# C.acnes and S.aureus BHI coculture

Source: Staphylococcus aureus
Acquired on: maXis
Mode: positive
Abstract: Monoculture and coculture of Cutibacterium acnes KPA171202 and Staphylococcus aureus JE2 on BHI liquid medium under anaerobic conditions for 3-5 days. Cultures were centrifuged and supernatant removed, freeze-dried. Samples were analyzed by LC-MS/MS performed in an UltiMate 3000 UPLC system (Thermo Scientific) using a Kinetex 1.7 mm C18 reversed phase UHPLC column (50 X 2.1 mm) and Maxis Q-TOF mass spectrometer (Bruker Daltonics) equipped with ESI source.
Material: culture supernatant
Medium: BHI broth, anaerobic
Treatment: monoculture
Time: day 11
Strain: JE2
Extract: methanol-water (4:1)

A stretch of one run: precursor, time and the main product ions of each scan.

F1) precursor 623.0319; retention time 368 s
major, over 20%	475.9941	477.9896	540.0067	558.0173	623.0318
moderate, 5 to 20%	289.9422	331.9531	351.9610	393.9703	413.9773	415.9726	455.9860	457.9823	541.0119
minor, up to 5%	287.9484	290.9295	291.9374	329.9584	353.9568	373.9649	395.9659	411.9784	478.9864	559.0181

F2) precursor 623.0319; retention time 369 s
major, over 20%	393.9701	455.9864	475.9920	477.9887	540.0060	558.0167	623.0316
moderate, 5 to 20%	289.9427	331.9529	351.9586	373.9642	413.9764	415.9716	457.9836	541.0083
minor, up to 5%	269.9367	287.9468	290.9261	329.9562	333.9499	353.9553	416.9594	478.9877	559.0220

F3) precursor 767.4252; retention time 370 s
major, over 20%	197.1272	227.1032	310.1401	344.1795	345.1841	381.2133	409.2076	508.2764	583.3228	607.3412
moderate, 5 to 20%	102.0521	199.1072	199.1453	229.1540	230.1142	268.2007	294.1785	296.2004	337.1917	342.1810	346.1967	382.2222	410.2071	411.2163	440.2356	440.2610	455.2634	472.2896	480.2775	481.2904	509.2860	584.3220	585.3277	608.3461	682.3734	683.3863

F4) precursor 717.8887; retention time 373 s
major, over 20%	169.1352	245.1124	246.1155	381.2184	409.2094	410.2100	480.2867	508.2766	583.3254
moderate, 5 to 20%	102.0561	183.1458	187.1077	212.1034	213.1546	229.1545	230.1118	242.1608	243.1426	282.1385	284.1309	296.1938	310.1410	332.1456	342.1837	351.1358	355.1693	362.1671	382.2162	455.2607	484.3076	509.2653	509.3000	584.3279	585.3428	607.3549	608.3636

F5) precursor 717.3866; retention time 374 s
major, over 20%	245.1124	310.1381	381.2141	409.2114	480.2901	508.2757	583.3221
moderate, 5 to 20%	120.0773	169.1316	187.1058	215.1403	226.1164	227.0954	229.1514	244.1271	246.1216	268.2026	332.1455	342.1896	343.1792	410.2093	455.2648	470.1902	481.2915	486.2693	509.2770	555.3345	584.3234	584.3601	585.3309	607.3492	682.3850
minor, up to 5%	197.1421	344.1937	475.1892	715.2589

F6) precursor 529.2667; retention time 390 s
major, over 20%	227.1165	255.1124	283.1070
moderate, 5 to 20%	147.0739	228.1217	229.1530	244.1271	256.1171	284.1230
minor, up to 5%	305.1007	323.1489	445.1964	478.2202

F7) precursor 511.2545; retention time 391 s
major, over 20%	227.1173	255.1139
moderate, 5 to 20%	130.0637	228.1193	229.1504	256.1166	283.1062
minor, up to 5%	120.0813

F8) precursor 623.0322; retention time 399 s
major, over 20%	393.9707	475.9937	477.9897	540.0065	558.0164	623.0318
moderate, 5 to 20%	287.9462	289.9439	331.9534	351.9583	413.9770	415.9731	455.9880	457.9833	541.0084
minor, up to 5%	269.9369	290.9275	291.9376	329.9558	333.9500	353.9560	373.9649	395.9664	478.9870	559.0181

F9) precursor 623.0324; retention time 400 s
major, over 20%	393.9701	455.9867	475.9934	477.9901	540.0065	558.0170	623.0319
moderate, 5 to 20%	287.9469	289.9447	329.9575	331.9539	351.9610	395.9659	413.9776	415.9738	541.0091
minor, up to 5%	247.9322	269.9359	290.9277	291.9379	333.9507	353.9547	373.9641	457.9820	478.9855	559.0219

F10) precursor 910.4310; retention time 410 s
major, over 20%	910.4362
moderate, 5 to 20%	172.0800	197.1320	227.0980	229.1573	250.1172	274.9936	287.1292	291.1507	377.0527	406.1563	433.1634	489.1252	549.1802	622.0183	625.2901
minor, up to 5%	181.0618	245.1315	329.1776	344.1354	358.0984	402.1014	405.2126	414.1371	798.3591

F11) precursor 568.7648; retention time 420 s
major, over 20%	186.1233	201.1228	214.1187	284.1258	312.1548	397.2098
moderate, 5 to 20%	127.0821	169.0988	187.1262	199.0697	202.1283	229.1215	247.0688	256.1278	266.1527	285.1293	299.1041	300.1546	313.1599	330.1647	369.2135	398.2144	428.1342	429.2328	468.2883	496.2786
minor, up to 5%	132.1016	141.1002	142.1087	155.0854	155.1183	215.1360	267.1523	370.2310	413.2243	497.2387

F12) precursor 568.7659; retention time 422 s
major, over 20%	169.0977	186.1230	201.1218	214.1198	284.1235	312.1565	369.2139	397.2075
moderate, 5 to 20%	127.0862	141.1008	155.0804	187.1273	202.1255	229.1181	256.1308	266.1468	285.1240	313.1574	330.1618	398.2147	429.2311	468.2773	496.2765
minor, up to 5%	155.1163	183.1142	215.1379	230.1131	299.1006	300.1529	342.2049	383.1933	399.2130	411.2189	413.2292	428.1346	497.2861

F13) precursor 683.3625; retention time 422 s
major, over 20%	230.1133
moderate, 5 to 20%	213.0834	231.1179	244.1324	327.1926	355.1851	622.0366
minor, up to 5%	120.0645	121.0758	165.0241	167.0845	205.0896	212.1018	214.1084	229.1494	242.1015	253.2409	258.1078	290.1734	308.2061	312.1649	314.1013	328.1967	342.1520	438.1297	454.2789	640.2905	648.2767

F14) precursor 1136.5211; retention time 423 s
major, over 20%	397.2073	496.2759	610.3145	709.3872	825.4358	826.4388	923.4127	924.4053	1038.5613	1136.5266
moderate, 5 to 20%	155.0878	214.1178	284.1263	301.1504	311.1745	312.1521	314.0640	369.2130	415.2310	428.1393	429.2347	527.2089	582.3208	583.3188	597.3214	625.3059	640.2825	692.3702	694.3302	827.4293	838.4362	923.3319	924.4706	925.4409	1039.5485	1040.5538

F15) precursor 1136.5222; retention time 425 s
major, over 20%	284.1262	397.2073	496.2763	610.3257	611.3142	625.3149	709.3938	825.4392	923.4119	924.4161	1136.5248
moderate, 5 to 20%	214.1158	298.1260	311.1677	344.1876	369.2251	398.2090	398.2363	418.2315	428.1401	429.2354	463.1738	497.2343	497.2885	527.2073	583.2990	640.2996	694.3817	826.4338	839.4325	925.4087	926.4437	926.5484	1038.5426	1039.5537	1119.5063

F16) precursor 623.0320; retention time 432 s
major, over 20%	393.9696	455.9863	475.9929	477.9884	540.0047	558.0163	623.0311
moderate, 5 to 20%	289.9435	331.9530	333.9502	351.9581	413.9762	415.9703	457.9832	541.0084
minor, up to 5%	125.9908	269.9375	287.9468	290.9253	291.9376	329.9600	353.9535	373.9642	395.9648	478.9872	559.0164

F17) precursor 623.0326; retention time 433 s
major, over 20%	393.9715	477.9893	540.0072	558.0181	623.0332
moderate, 5 to 20%	289.9425	331.9535	351.9597	413.9776	415.9734	455.9876	475.9942	541.0125
minor, up to 5%	269.9356	287.9497	290.9258	291.9393	329.9602	353.9548	373.9670	395.9676	416.9611	457.9848	478.9846	559.0220

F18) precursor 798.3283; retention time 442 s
major, over 20%	459.1857	798.3303
moderate, 5 to 20%	362.1310	372.1484	441.1749	460.1882	528.1954	574.2164
minor, up to 5%	151.0730	156.0785	213.0975	215.1403	229.1484	270.2402	290.9347	298.1776	323.1224	335.1657	344.1339	344.1672	356.2116	371.1587	388.1563	428.2126	461.1999	476.1852	483.2239	556.2126	570.2928	575.2141	630.2655	668.2646	711.2890	737.3245	737.3740	780.3134

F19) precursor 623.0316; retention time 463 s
major, over 20%	393.9695	455.9874	475.9946	477.9889	540.0059	558.0164	623.0321
moderate, 5 to 20%	289.9421	331.9544	351.9604	353.9568	413.9781	415.9722	457.9826	541.0091
minor, up to 5%	269.9379	287.9459	290.9280	291.9373	333.9485	373.9622	395.9677	478.9882	559.0175

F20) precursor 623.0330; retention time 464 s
major, over 20%	393.9717	475.9943	477.9903	540.0076	558.0184	623.0333
moderate, 5 to 20%	289.9426	331.9557	351.9615	413.9794	415.9724	455.9877	541.0093
minor, up to 5%	125.9908	245.9372	287.9491	291.9386	329.9591	333.9507	353.9578	373.9642	395.9694	457.9823	478.9828	559.0219

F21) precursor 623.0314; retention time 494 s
major, over 20%	393.9695	475.9940	477.9898	540.0067	558.0178	623.0320
moderate, 5 to 20%	289.9419	331.9552	351.9614	413.9778	415.9723	455.9872	457.9840	478.9882	541.0077
minor, up to 5%	125.9906	248.9778	269.9372	290.9271	291.9389	309.9533	329.9555	333.9489	353.9574	373.9669	391.9745	395.9657	476.9951	559.0195

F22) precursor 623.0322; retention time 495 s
major, over 20%	393.9710	475.9926	477.9899	540.0055	558.0168	623.0316
moderate, 5 to 20%	287.9471	289.9430	331.9534	351.9587	353.9557	413.9760	415.9730	455.9864	457.9854	541.0081
minor, up to 5%	125.9906	269.9375	290.9284	291.9382	309.9524	333.9475	373.9646	395.9665	411.9795	478.9840	559.0189	602.0242

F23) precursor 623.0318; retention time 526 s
major, over 20%	393.9693	455.9867	475.9932	477.9884	540.0055	558.0170	623.0307
moderate, 5 to 20%	289.9421	331.9539	333.9482	351.9586	353.9565	413.9742	415.9706	457.9820	541.0073
minor, up to 5%	125.9903	269.9366	274.9300	287.9465	290.9261	291.9364	329.9591	352.9460	373.9657	395.9651	559.0156

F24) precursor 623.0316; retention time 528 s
major, over 20%	393.9698	455.9872	475.9925	477.9882	540.0046	558.0164	623.0301
moderate, 5 to 20%	287.9469	289.9420	331.9526	333.9480	351.9591	353.9554	413.9756	415.9710	457.9821	541.0071
minor, up to 5%	245.9355	269.9366	290.9270	291.9380	311.9472	329.9551	349.9623	373.9637	395.9670	478.9843	559.0179

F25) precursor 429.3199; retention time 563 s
major, over 20%	429.3172
moderate, 5 to 20%	135.1149	137.0690	155.0197	169.0393	171.0139	172.0283	212.0509	228.1306	239.1034	244.1273	249.1644	319.2971	320.3050	327.1357	387.1979	427.2284
minor, up to 5%	105.0164	106.0536	109.0989	111.0554	137.0096	137.1360	154.0948	162.9797	172.0056	174.9709	188.0811	199.1519	210.1794	221.1705	245.2220	257.0782	285.1486	295.1127	355.0371

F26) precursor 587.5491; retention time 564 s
major, over 20%	558.0163	587.5497
moderate, 5 to 20%	183.0918	184.0941	190.0495	225.0844	233.0586	287.9572	347.9623	351.9507	352.2097	382.1747	393.9767	398.2017	413.9738	461.2793	475.9903	529.3105	529.3450	563.3035	586.0458

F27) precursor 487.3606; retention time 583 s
major, over 20%	444.3510	487.3582
moderate, 5 to 20%	112.1194	139.0840	187.0753	214.9776	230.9834	239.0153	248.9909	294.2211	301.1558
minor, up to 5%	243.1782	340.0530	446.3395

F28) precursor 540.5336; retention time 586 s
major, over 20%	256.2606	257.2670	282.2785	283.2632	284.2931	311.2955	312.2968	540.5371
moderate, 5 to 20%	95.0876	153.0922	189.1294	223.0620	274.2693	282.0935	299.9919	302.3038	408.1829	461.2753	524.4872	537.4781

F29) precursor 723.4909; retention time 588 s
major, over 20%	495.2657	551.3276	552.3339	607.3918	685.4359	686.4348
moderate, 5 to 20%	439.2029	496.2721	608.3983	663.4551	664.4573
minor, up to 5%	440.2035	553.3347	609.4045

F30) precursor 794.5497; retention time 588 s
major, over 20%	132.1027	495.2666	551.3251	552.3298	607.3872	608.3969	663.4518	664.4512
moderate, 5 to 20%	129.1021	130.0877	131.1193	136.0598	439.2015	496.2617	553.3267	609.4039	665.4566
minor, up to 5%	130.0637	159.0798	223.1180	348.1184	407.1082	411.1966
